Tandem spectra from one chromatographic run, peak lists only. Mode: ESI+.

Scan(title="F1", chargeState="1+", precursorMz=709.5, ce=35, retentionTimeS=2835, ions=[
    (261.3, 1),
    (291.2, 1),
    (357.4, 1),
    (451.7, 1),
    (453.4, 1),
    (484.6, 2),
    (487.2, 1),
    (501.5, 1),
    (505.2, 1),
    (541.5, 1),
    (561.7, 1),
    (579.5, 2),
    (596.7, 21),
    (597.6, 100),
    (611.6, 3),
    (673.6, 1),
    (690.7, 3),
    (691.5, 5)
])

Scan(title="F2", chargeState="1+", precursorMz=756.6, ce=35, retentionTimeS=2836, ions=[
    (240.5, 20),
    (289.1, 33),
    (317.4, 30),
    (332.0, 20),
    (422.1, 50),
    (478.3, 54),
    (496.2, 96),
    (500.5, 39),
    (518.0, 25),
    (599.1, 100),
    (600.8, 17),
    (615.6, 38),
    (643.4, 19),
    (644.7, 47),
    (658.8, 75),
    (701.8, 21),
    (738.3, 61),
    (739.2, 29)
])

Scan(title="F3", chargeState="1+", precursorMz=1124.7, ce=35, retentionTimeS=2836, ions=[
    (863.6, 2),
    (864.6, 2),
    (898.5, 2),
    (899.6, 2),
    (994.6, 7),
    (995.6, 6),
    (1037.7, 3),
    (1038.7, 4),
    (1061.8, 1),
    (1062.7, 2),
    (1065.6, 85),
    (1066.6, 100),
    (1067.6, 1),
    (1095.8, 4),
    (1096.7, 4),
    (1105.7, 18),
    (1106.7, 26)
])

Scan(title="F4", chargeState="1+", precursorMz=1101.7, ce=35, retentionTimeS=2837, ions=[
    (339.1, 7),
    (357.2, 4),
    (372.2, 4),
    (391.4, 4),
    (485.3, 20),
    (486.3, 5),
    (504.3, 5),
    (607.4, 10),
    (632.2, 4),
    (647.3, 31),
    (665.2, 100),
    (891.3, 9),
    (892.5, 6),
    (970.5, 5),
    (988.4, 5),
    (1043.5, 14),
    (1073.6, 6),
    (1083.7, 38)
])

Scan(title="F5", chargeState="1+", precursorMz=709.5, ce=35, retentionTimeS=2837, ions=[
    (243.3, 3),
    (327.4, 3),
    (365.5, 3),
    (431.3, 5),
    (453.2, 3),
    (541.3, 4),
    (560.6, 3),
    (592.6, 3),
    (596.3, 21),
    (597.6, 100),
    (606.7, 3),
    (611.7, 6),
    (629.2, 4),
    (638.3, 6),
    (650.3, 3),
    (690.5, 4),
    (691.4, 20),
    (693.4, 4)
])

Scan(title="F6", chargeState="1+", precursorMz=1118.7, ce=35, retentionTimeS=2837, ions=[
    (654.7, 18),
    (668.5, 23),
    (763.2, 19),
    (765.5, 18),
    (877.7, 25),
    (895.6, 19),
    (908.3, 19),
    (914.5, 16),
    (948.1, 18),
    (980.5, 15),
    (1000.5, 17),
    (1007.8, 20),
    (1008.6, 36),
    (1075.9, 42),
    (1088.6, 14),
    (1089.5, 23),
    (1091.6, 100),
    (1118.8, 29)
])

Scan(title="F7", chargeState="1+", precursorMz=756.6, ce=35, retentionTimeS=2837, ions=[
    (243.2, 13),
    (473.2, 26),
    (475.2, 26),
    (476.1, 19),
    (478.3, 53),
    (496.4, 32),
    (500.3, 91),
    (529.4, 12),
    (534.8, 26),
    (571.6, 12),
    (573.4, 18),
    (599.3, 54),
    (614.5, 67),
    (615.5, 65),
    (616.4, 25),
    (644.4, 40),
    (658.5, 33),
    (738.5, 100)
])

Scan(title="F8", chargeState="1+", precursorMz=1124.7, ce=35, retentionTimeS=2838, ions=[
    (863.5, 2),
    (864.4, 2),
    (881.5, 1),
    (898.6, 1),
    (899.7, 1),
    (948.5, 1),
    (994.6, 7),
    (995.6, 6),
    (1037.7, 2),
    (1038.7, 5),
    (1062.7, 1),
    (1065.6, 87),
    (1066.6, 100),
    (1067.7, 2),
    (1095.6, 3),
    (1096.7, 4),
    (1105.7, 19),
    (1106.7, 27)
])

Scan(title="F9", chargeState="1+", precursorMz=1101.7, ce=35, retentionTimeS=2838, ions=[
    (339.2, 6),
    (391.2, 3),
    (485.3, 23),
    (486.3, 9),
    (504.1, 4),
    (514.2, 3),
    (536.0, 3),
    (607.2, 10),
    (647.2, 31),
    (665.2, 100),
    (745.3, 4),
    (891.4, 6),
    (892.4, 6),
    (970.6, 9),
    (988.5, 5),
    (1043.5, 19),
    (1073.6, 5),
    (1083.6, 29)
])

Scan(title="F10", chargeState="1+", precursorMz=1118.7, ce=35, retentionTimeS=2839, ions=[
    (454.8, 9),
    (602.7, 10),
    (668.6, 10),
    (722.4, 14),
    (765.4, 17),
    (797.6, 10),
    (833.6, 43),
    (908.6, 9),
    (916.7, 8),
    (962.8, 41),
    (1006.8, 9),
    (1008.3, 19),
    (1033.8, 11),
    (1075.9, 38),
    (1089.7, 42),
    (1090.4, 52),
    (1091.4, 100),
    (1092.0, 26)
])

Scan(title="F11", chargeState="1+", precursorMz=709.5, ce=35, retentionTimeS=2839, ions=[
    (317.1, 6),
    (429.1, 3),
    (477.4, 3),
    (485.7, 3),
    (510.3, 5),
    (521.3, 4),
    (523.2, 5),
    (537.6, 4),
    (579.7, 2),
    (592.3, 3),
    (596.4, 10),
    (597.5, 100),
    (611.6, 7),
    (613.3, 2),
    (628.7, 3),
    (673.0, 3),
    (677.5, 3),
    (691.3, 6)
])

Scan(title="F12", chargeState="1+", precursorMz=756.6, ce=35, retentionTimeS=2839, ions=[
    (248.1, 29),
    (317.1, 40),
    (454.5, 82),
    (477.6, 37),
    (478.4, 58),
    (496.3, 73),
    (500.4, 82),
    (529.7, 27),
    (553.5, 100),
    (599.4, 88),
    (615.4, 77),
    (643.3, 54),
    (644.6, 43),
    (654.4, 32),
    (658.1, 38),
    (659.0, 36),
    (691.4, 67),
    (724.3, 61)
])

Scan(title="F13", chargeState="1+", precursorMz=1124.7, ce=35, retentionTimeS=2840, ions=[
    (863.5, 2),
    (864.5, 2),
    (898.5, 2),
    (899.6, 1),
    (948.6, 1),
    (994.6, 8),
    (995.6, 6),
    (1037.7, 3),
    (1038.7, 3),
    (1061.6, 1),
    (1062.7, 1),
    (1065.6, 100),
    (1066.6, 91),
    (1067.6, 1),
    (1095.6, 4),
    (1096.7, 3),
    (1105.7, 23),
    (1106.6, 21)
])

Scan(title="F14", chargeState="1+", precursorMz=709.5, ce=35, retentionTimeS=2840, ions=[
    (213.0, 3),
    (352.5, 3),
    (357.0, 4),
    (467.5, 10),
    (506.5, 3),
    (510.1, 11),
    (539.5, 6),
    (579.6, 4),
    (580.3, 3),
    (596.4, 30),
    (597.4, 100),
    (611.6, 5),
    (613.6, 8),
    (629.4, 4),
    (639.9, 4),
    (649.3, 5),
    (651.8, 5),
    (691.0, 8)
])

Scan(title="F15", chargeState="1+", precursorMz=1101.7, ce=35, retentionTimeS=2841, ions=[
    (339.2, 6),
    (391.3, 4),
    (485.3, 25),
    (486.3, 6),
    (504.3, 4),
    (514.2, 3),
    (607.3, 10),
    (632.3, 2),
    (647.2, 35),
    (665.3, 100),
    (745.4, 2),
    (891.4, 10),
    (892.4, 7),
    (970.3, 7),
    (988.5, 5),
    (1043.4, 21),
    (1073.4, 3),
    (1083.6, 32)
])

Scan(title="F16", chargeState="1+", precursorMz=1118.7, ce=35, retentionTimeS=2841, ions=[
    (500.6, 35),
    (549.4, 60),
    (654.4, 69),
    (676.4, 38),
    (782.3, 39),
    (855.5, 30),
    (877.3, 37),
    (878.1, 37),
    (933.7, 38),
    (948.0, 29),
    (948.7, 30),
    (962.5, 43),
    (990.7, 91),
    (1007.5, 45),
    (1008.6, 97),
    (1034.6, 41),
    (1075.4, 60),
    (1091.7, 100)
])

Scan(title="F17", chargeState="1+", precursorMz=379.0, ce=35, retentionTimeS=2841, ions=[
    (309.9, 32),
    (311.0, 100)
])

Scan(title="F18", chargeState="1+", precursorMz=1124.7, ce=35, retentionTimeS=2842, ions=[
    (863.5, 2),
    (864.6, 2),
    (899.6, 2),
    (948.6, 1),
    (994.5, 5),
    (995.6, 8),
    (1037.6, 2),
    (1038.6, 4),
    (1061.8, 1),
    (1062.8, 1),
    (1065.7, 66),
    (1066.7, 100),
    (1067.6, 2),
    (1095.6, 3),
    (1096.7, 4),
    (1105.6, 14),
    (1106.6, 25)
])

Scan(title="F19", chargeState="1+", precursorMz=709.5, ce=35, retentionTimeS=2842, ions=[
    (337.1, 1),
    (361.2, 1),
    (431.4, 1),
    (443.3, 1),
    (449.5, 1),
    (499.5, 1),
    (541.6, 1),
    (561.4, 3),
    (579.5, 2),
    (595.3, 1),
    (597.4, 100),
    (611.4, 2),
    (691.4, 5)
])

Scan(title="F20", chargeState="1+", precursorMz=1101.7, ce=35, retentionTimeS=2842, ions=[
    (339.1, 4),
    (372.3, 4),
    (391.2, 3),
    (485.3, 16),
    (486.3, 7),
    (504.2, 5),
    (598.3, 3),
    (607.3, 10),
    (632.4, 3),
    (647.3, 29),
    (665.3, 100),
    (859.3, 3),
    (891.4, 7),
    (892.5, 5),
    (970.4, 6),
    (1043.5, 15),
    (1073.7, 3),
    (1083.7, 32)
])

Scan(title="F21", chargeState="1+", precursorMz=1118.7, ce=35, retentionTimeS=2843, ions=[
    (514.2, 15),
    (586.6, 11),
    (661.2, 17),
    (667.4, 15),
    (782.4, 19),
    (833.7, 13),
    (876.5, 41),
    (877.7, 23),
    (910.7, 35),
    (930.2, 11),
    (948.4, 15),
    (960.5, 12),
    (962.8, 11),
    (1004.8, 14),
    (1044.5, 26),
    (1074.9, 29),
    (1091.0, 47),
    (1091.7, 100)
])

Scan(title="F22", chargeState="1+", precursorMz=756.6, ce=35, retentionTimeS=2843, ions=[
    (318.2, 16),
    (373.1, 19),
    (478.3, 28),
    (496.4, 43),
    (500.4, 100),
    (539.6, 14),
    (545.3, 17),
    (584.0, 40),
    (599.5, 74),
    (614.6, 14),
    (615.5, 25),
    (644.5, 47),
    (657.3, 27),
    (658.3, 51),
    (683.3, 12),
    (724.4, 19),
    (738.2, 34),
    (738.8, 14)
])

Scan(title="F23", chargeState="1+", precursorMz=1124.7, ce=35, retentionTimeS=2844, ions=[
    (863.5, 3),
    (864.5, 2),
    (881.6, 1),
    (898.5, 2),
    (899.6, 2),
    (949.6, 1),
    (994.6, 7),
    (995.6, 8),
    (1037.8, 3),
    (1038.7, 3),
    (1061.7, 1),
    (1065.7, 99),
    (1066.6, 100),
    (1067.6, 1),
    (1095.7, 4),
    (1096.6, 4),
    (1105.7, 21),
    (1106.6, 27)
])

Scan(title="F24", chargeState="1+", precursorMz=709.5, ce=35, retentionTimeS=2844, ions=[
    (317.2, 2),
    (487.4, 1),
    (510.5, 2),
    (523.4, 2),
    (541.8, 2),
    (561.4, 1),
    (567.1, 1),
    (579.4, 1),
    (595.5, 2),
    (597.4, 100),
    (611.5, 3),
    (677.6, 2),
    (691.5, 8)
])

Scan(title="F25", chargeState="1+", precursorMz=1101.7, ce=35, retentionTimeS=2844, ions=[
    (339.2, 5),
    (391.2, 4),
    (485.2, 18),
    (486.3, 9),
    (504.2, 3),
    (514.3, 4),
    (598.3, 4),
    (607.3, 10),
    (632.3, 3),
    (647.3, 22),
    (665.3, 100),
    (891.5, 6),
    (892.4, 5),
    (970.5, 4),
    (988.6, 6),
    (1043.5, 20),
    (1073.5, 4),
    (1083.7, 26)
])

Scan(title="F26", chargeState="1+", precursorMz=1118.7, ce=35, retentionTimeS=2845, ions=[
    (708.5, 28),
    (763.7, 18),
    (795.6, 23),
    (834.8, 19),
    (863.8, 16),
    (877.4, 22),
    (896.4, 20),
    (930.6, 16),
    (948.9, 32),
    (957.5, 26),
    (961.8, 24),
    (974.8, 19),
    (1006.9, 19),
    (1008.0, 58),
    (1023.7, 21),
    (1074.8, 28),
    (1090.7, 100),
    (1091.8, 68)
])

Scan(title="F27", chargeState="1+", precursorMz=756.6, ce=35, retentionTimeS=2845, ions=[
    (453.2, 10),
    (478.4, 30),
    (495.8, 16),
    (496.5, 70),
    (500.3, 100),
    (518.3, 11),
    (527.5, 10),
    (598.4, 14),
    (599.4, 46),
    (607.2, 12),
    (613.5, 22),
    (615.4, 17),
    (643.8, 44),
    (644.5, 40),
    (657.5, 17),
    (658.8, 19),
    (681.4, 15),
    (738.2, 24)
])

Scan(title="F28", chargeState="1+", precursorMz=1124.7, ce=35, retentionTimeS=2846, ions=[
    (863.4, 1),
    (864.5, 2),
    (898.7, 1),
    (899.6, 1),
    (949.6, 2),
    (994.7, 7),
    (995.6, 7),
    (1037.8, 2),
    (1038.7, 3),
    (1061.7, 1),
    (1065.6, 71),
    (1066.6, 100),
    (1067.6, 2),
    (1095.7, 3),
    (1096.7, 2),
    (1105.6, 16),
    (1106.6, 24)
])

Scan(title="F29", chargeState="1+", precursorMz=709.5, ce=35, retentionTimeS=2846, ions=[
    (317.4, 1),
    (429.2, 1),
    (523.6, 1),
    (579.5, 2),
    (597.4, 100),
    (611.0, 2),
    (611.7, 1),
    (615.5, 1),
    (691.4, 4)
])

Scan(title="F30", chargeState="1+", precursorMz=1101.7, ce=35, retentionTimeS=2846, ions=[
    (339.2, 3),
    (372.2, 3),
    (485.3, 23),
    (486.3, 9),
    (504.2, 8),
    (598.3, 3),
    (607.4, 10),
    (632.3, 3),
    (647.3, 31),
    (665.2, 100),
    (730.3, 3),
    (891.5, 9),
    (892.5, 4),
    (970.4, 8),
    (988.5, 3),
    (1043.4, 20),
    (1073.5, 4),
    (1083.6, 33)
])

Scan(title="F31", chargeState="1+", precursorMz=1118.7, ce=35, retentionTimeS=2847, ions=[
    (377.0, 9),
    (588.6, 19),
    (602.3, 11),
    (641.5, 10),
    (722.1, 9),
    (736.7, 9),
    (822.6, 9),
    (840.5, 15),
    (877.5, 15),
    (907.5, 9),
    (964.8, 9),
    (1008.5, 32),
    (1013.5, 10),
    (1034.5, 10),
    (1073.6, 9),
    (1075.5, 9),
    (1090.5, 15),
    (1091.5, 100)
])

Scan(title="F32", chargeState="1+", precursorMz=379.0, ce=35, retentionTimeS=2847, ions=[
    (310.0, 29),
    (311.0, 100)
])

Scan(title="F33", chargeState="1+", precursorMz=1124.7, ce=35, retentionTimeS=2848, ions=[
    (863.5, 2),
    (864.5, 2),
    (898.5, 2),
    (899.6, 2),
    (949.7, 1),
    (994.6, 8),
    (995.6, 7),
    (1037.6, 3),
    (1038.6, 4),
    (1061.7, 1),
    (1062.8, 1),
    (1065.7, 88),
    (1066.6, 100),
    (1067.6, 1),
    (1095.6, 3),
    (1096.6, 4),
    (1105.7, 19),
    (1106.6, 25)
])

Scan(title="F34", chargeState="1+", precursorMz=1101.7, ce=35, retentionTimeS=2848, ions=[
    (339.2, 5),
    (357.3, 4),
    (485.3, 29),
    (486.2, 9),
    (504.2, 5),
    (514.4, 5),
    (536.2, 5),
    (607.3, 10),
    (647.4, 32),
    (665.3, 100),
    (859.3, 4),
    (891.5, 8),
    (892.4, 6),
    (970.4, 9),
    (988.3, 4),
    (1043.5, 19),
    (1073.5, 5),
    (1083.6, 40)
])

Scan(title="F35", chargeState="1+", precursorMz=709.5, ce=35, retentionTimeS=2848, ions=[
    (283.3, 2),
    (339.2, 1),
    (362.3, 1),
    (431.4, 2),
    (453.1, 2),
    (509.6, 2),
    (515.6, 1),
    (523.2, 2),
    (574.7, 2),
    (579.5, 1),
    (596.4, 9),
    (597.5, 100),
    (611.0, 2),
    (611.6, 3),
    (615.4, 2),
    (663.1, 1),
    (676.9, 2),
    (691.4, 10)
])

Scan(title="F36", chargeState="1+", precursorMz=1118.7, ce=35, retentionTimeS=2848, ions=[
    (378.1, 12),
    (582.4, 9),
    (592.5, 10),
    (721.6, 24),
    (781.6, 10),
    (783.5, 15),
    (798.7, 8),
    (910.5, 22),
    (920.5, 12),
    (990.5, 10),
    (1008.5, 16),
    (1023.6, 10),
    (1061.4, 14),
    (1075.7, 37),
    (1086.5, 11),
    (1089.8, 13),
    (1091.2, 100),
    (1092.0, 10)
])

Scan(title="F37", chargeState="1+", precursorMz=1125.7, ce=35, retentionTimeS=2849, ions=[
    (864.4, 2),
    (865.4, 1),
    (899.6, 2),
    (949.7, 1),
    (994.9, 2),
    (995.7, 5),
    (996.7, 4),
    (1038.7, 3),
    (1039.6, 2),
    (1062.7, 1),
    (1063.7, 1),
    (1066.6, 100),
    (1067.6, 67),
    (1096.7, 3),
    (1097.7, 3),
    (1106.6, 22),
    (1107.7, 16)
])

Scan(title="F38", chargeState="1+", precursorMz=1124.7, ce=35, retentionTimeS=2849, ions=[
    (863.5, 2),
    (864.6, 3),
    (899.6, 2),
    (949.7, 1),
    (994.7, 4),
    (995.6, 7),
    (1037.8, 2),
    (1038.7, 4),
    (1062.7, 2),
    (1065.8, 72),
    (1066.6, 100),
    (1067.7, 1),
    (1095.7, 2),
    (1096.7, 4),
    (1105.7, 10),
    (1106.7, 30)
])

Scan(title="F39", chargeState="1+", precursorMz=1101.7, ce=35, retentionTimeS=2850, ions=[
    (339.1, 6),
    (391.3, 5),
    (485.3, 22),
    (486.3, 8),
    (504.4, 5),
    (607.4, 11),
    (647.2, 29),
    (665.3, 100),
    (745.3, 4),
    (834.2, 3),
    (875.3, 3),
    (891.4, 11),
    (892.4, 4),
    (970.5, 7),
    (988.6, 5),
    (1043.4, 16),
    (1073.5, 4),
    (1083.6, 33)
])

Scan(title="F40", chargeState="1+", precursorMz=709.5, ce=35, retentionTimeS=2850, ions=[
    (299.6, 1),
    (317.6, 2),
    (353.3, 2),
    (367.5, 2),
    (395.5, 3),
    (453.3, 2),
    (481.3, 1),
    (499.3, 2),
    (509.5, 2),
    (510.2, 1),
    (513.0, 1),
    (541.5, 1),
    (569.5, 1),
    (596.6, 9),
    (597.4, 100),
    (598.1, 2),
    (611.5, 4),
    (691.2, 9)
])

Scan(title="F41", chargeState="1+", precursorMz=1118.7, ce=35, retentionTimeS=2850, ions=[
    (513.5, 34),
    (652.4, 100),
    (736.3, 36),
    (737.6, 28),
    (753.6, 48),
    (833.6, 27),
    (880.3, 25),
    (910.5, 24),
    (929.7, 25),
    (956.6, 43),
    (974.5, 29),
    (993.9, 42),
    (1008.9, 59),
    (1015.8, 44),
    (1022.4, 47),
    (1075.8, 78),
    (1089.6, 52),
    (1092.1, 61)
])

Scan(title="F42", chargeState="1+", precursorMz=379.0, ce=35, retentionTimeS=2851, ions=[
    (310.0, 32),
    (311.0, 100)
])

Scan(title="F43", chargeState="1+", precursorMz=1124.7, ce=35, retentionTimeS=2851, ions=[
    (863.6, 2),
    (864.5, 2),
    (882.7, 1),
    (898.6, 2),
    (899.6, 2),
    (949.5, 1),
    (994.6, 7),
    (995.7, 7),
    (1037.7, 3),
    (1038.7, 4),
    (1062.7, 2),
    (1065.7, 79),
    (1066.7, 100),
    (1067.7, 2),
    (1095.7, 3),
    (1096.7, 5),
    (1105.6, 19),
    (1106.6, 25)
])

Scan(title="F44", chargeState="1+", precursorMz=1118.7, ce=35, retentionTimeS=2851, ions=[
    (360.1, 18),
    (517.6, 9),
    (584.5, 9),
    (655.5, 10),
    (667.3, 10),
    (764.9, 15),
    (787.5, 19),
    (796.3, 13),
    (833.7, 15),
    (875.2, 12),
    (877.5, 10),
    (895.5, 12),
    (916.7, 12),
    (962.6, 32),
    (1007.4, 13),
    (1074.6, 13),
    (1075.9, 9),
    (1091.5, 100)
])

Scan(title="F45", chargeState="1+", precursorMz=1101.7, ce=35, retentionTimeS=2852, ions=[
    (339.2, 6),
    (372.1, 3),
    (485.3, 27),
    (486.2, 6),
    (504.3, 4),
    (607.4, 10),
    (632.4, 3),
    (647.2, 38),
    (665.3, 100),
    (745.4, 3),
    (891.3, 7),
    (892.4, 4),
    (970.1, 3),
    (970.7, 5),
    (988.4, 5),
    (1043.4, 19),
    (1073.5, 4),
    (1083.5, 35)
])

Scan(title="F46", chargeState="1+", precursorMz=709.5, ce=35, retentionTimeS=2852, ions=[
    (275.3, 8),
    (281.3, 3),
    (429.3, 4),
    (431.5, 4),
    (452.2, 3),
    (500.4, 4),
    (579.4, 7),
    (596.7, 33),
    (597.5, 100),
    (610.9, 3),
    (611.7, 7),
    (615.6, 4),
    (629.5, 6),
    (653.6, 4),
    (664.8, 8),
    (672.5, 6),
    (691.1, 13),
    (691.7, 4)
])

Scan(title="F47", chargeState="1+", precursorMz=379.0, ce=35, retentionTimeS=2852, ions=[
    (310.2, 43),
    (311.0, 100)
])

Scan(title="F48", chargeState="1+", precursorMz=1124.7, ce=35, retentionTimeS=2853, ions=[
    (863.4, 2),
    (864.5, 2),
    (899.7, 2),
    (949.7, 1),
    (994.8, 4),
    (995.6, 6),
    (1037.8, 1),
    (1038.6, 3),
    (1062.7, 2),
    (1065.6, 40),
    (1066.7, 100),
    (1067.5, 2),
    (1095.7, 1),
    (1096.6, 5),
    (1105.9, 15),
    (1106.7, 23)
])

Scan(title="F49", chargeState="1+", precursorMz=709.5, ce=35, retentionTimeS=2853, ions=[
    (295.3, 2),
    (347.3, 1),
    (393.7, 1),
    (447.6, 1),
    (467.5, 2),
    (499.3, 2),
    (509.3, 1),
    (514.4, 1),
    (592.6, 2),
    (595.3, 1),
    (596.5, 14),
    (597.4, 100),
    (610.9, 3),
    (611.5, 3),
    (614.4, 2),
    (638.4, 1),
    (677.3, 2),
    (691.4, 3)
])

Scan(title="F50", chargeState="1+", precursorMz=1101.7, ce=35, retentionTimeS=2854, ions=[
    (339.2, 5),
    (391.1, 3),
    (485.3, 19),
    (486.2, 8),
    (504.2, 4),
    (514.2, 3),
    (607.4, 13),
    (632.3, 4),
    (647.2, 27),
    (665.2, 100),
    (891.4, 7),
    (892.3, 4),
    (970.5, 6),
    (988.5, 4),
    (1043.0, 5),
    (1043.6, 14),
    (1073.5, 3),
    (1083.6, 30)
])

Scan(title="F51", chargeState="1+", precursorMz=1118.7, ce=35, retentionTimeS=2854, ions=[
    (532.2, 19),
    (586.8, 20),
    (606.4, 32),
    (688.3, 29),
    (743.5, 18),
    (795.3, 21),
    (828.3, 18),
    (876.1, 20),
    (877.7, 27),
    (962.6, 21),
    (1008.8, 20),
    (1009.6, 31),
    (1021.7, 17),
    (1034.6, 33),
    (1074.7, 19),
    (1075.5, 21),
    (1091.7, 100),
    (1101.6, 72)
])

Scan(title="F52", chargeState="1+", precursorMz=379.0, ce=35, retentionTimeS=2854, ions=[
    (310.0, 31),
    (311.0, 100)
])

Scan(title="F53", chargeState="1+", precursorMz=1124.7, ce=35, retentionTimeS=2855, ions=[
    (863.5, 3),
    (864.5, 2),
    (881.5, 1),
    (898.5, 1),
    (899.5, 1),
    (948.5, 1),
    (994.6, 7),
    (995.6, 7),
    (1037.6, 3),
    (1038.7, 4),
    (1061.8, 1),
    (1062.8, 2),
    (1065.7, 100),
    (1066.6, 92),
    (1095.6, 3),
    (1096.7, 3),
    (1105.7, 22),
    (1106.6, 23)
])

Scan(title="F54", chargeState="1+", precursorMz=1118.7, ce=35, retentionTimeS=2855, ions=[
    (600.5, 28),
    (702.2, 21),
    (730.6, 38),
    (799.6, 20),
    (809.7, 34),
    (819.7, 22),
    (877.6, 56),
    (914.6, 20),
    (948.5, 22),
    (958.8, 21),
    (962.5, 46),
    (985.7, 23),
    (1008.4, 30),
    (1010.6, 21),
    (1018.4, 28),
    (1083.1, 20),
    (1091.2, 89),
    (1091.8, 100)
])

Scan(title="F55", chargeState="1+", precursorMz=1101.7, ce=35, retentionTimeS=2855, ions=[
    (339.2, 5),
    (372.2, 4),
    (391.3, 3),
    (485.3, 15),
    (486.4, 5),
    (504.3, 4),
    (536.1, 4),
    (607.3, 11),
    (647.4, 28),
    (665.2, 100),
    (745.3, 3),
    (891.4, 6),
    (892.5, 8),
    (970.4, 6),
    (988.4, 3),
    (1043.4, 15),
    (1073.6, 4),
    (1083.6, 29)
])

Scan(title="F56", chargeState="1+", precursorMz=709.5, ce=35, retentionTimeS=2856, ions=[
    (264.7, 1),
    (298.3, 2),
    (317.4, 1),
    (422.5, 1),
    (428.2, 1),
    (501.3, 2),
    (510.5, 1),
    (523.7, 2),
    (555.8, 1),
    (595.6, 3),
    (596.4, 3),
    (597.5, 100),
    (611.2, 4),
    (615.7, 3),
    (638.7, 3),
    (690.8, 3),
    (691.5, 4),
    (692.8, 2)
])

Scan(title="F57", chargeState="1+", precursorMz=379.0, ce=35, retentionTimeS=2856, ions=[
    (310.0, 31),
    (311.0, 100)
])

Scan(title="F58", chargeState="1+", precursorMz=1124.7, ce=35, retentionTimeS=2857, ions=[
    (863.5, 2),
    (864.5, 3),
    (898.6, 1),
    (899.5, 1),
    (949.6, 2),
    (994.6, 7),
    (995.7, 7),
    (1037.7, 3),
    (1038.8, 5),
    (1061.6, 1),
    (1062.8, 1),
    (1065.7, 100),
    (1066.6, 91),
    (1067.7, 1),
    (1095.7, 4),
    (1096.7, 4),
    (1105.6, 22),
    (1106.6, 25)
])

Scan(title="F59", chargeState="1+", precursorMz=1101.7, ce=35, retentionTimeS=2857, ions=[
    (339.2, 5),
    (372.1, 4),
    (485.2, 19),
    (486.2, 9),
    (504.2, 4),
    (598.3, 3),
    (607.2, 9),
    (647.3, 29),
    (665.4, 100),
    (745.2, 3),
    (834.3, 3),
    (891.4, 7),
    (892.5, 4),
    (970.5, 6),
    (988.4, 3),
    (1043.5, 21),
    (1083.1, 3),
    (1083.7, 26)
])

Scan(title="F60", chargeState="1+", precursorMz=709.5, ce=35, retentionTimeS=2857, ions=[
    (326.7, 1),
    (351.4, 2),
    (362.5, 1),
    (405.4, 2),
    (452.7, 6),
    (499.1, 4),
    (523.1, 2),
    (527.5, 2),
    (541.6, 2),
    (555.4, 3),
    (592.4, 2),
    (593.4, 3),
    (596.4, 14),
    (597.5, 100),
    (611.5, 8),
    (612.3, 3),
    (639.6, 3),
    (691.2, 3)
])

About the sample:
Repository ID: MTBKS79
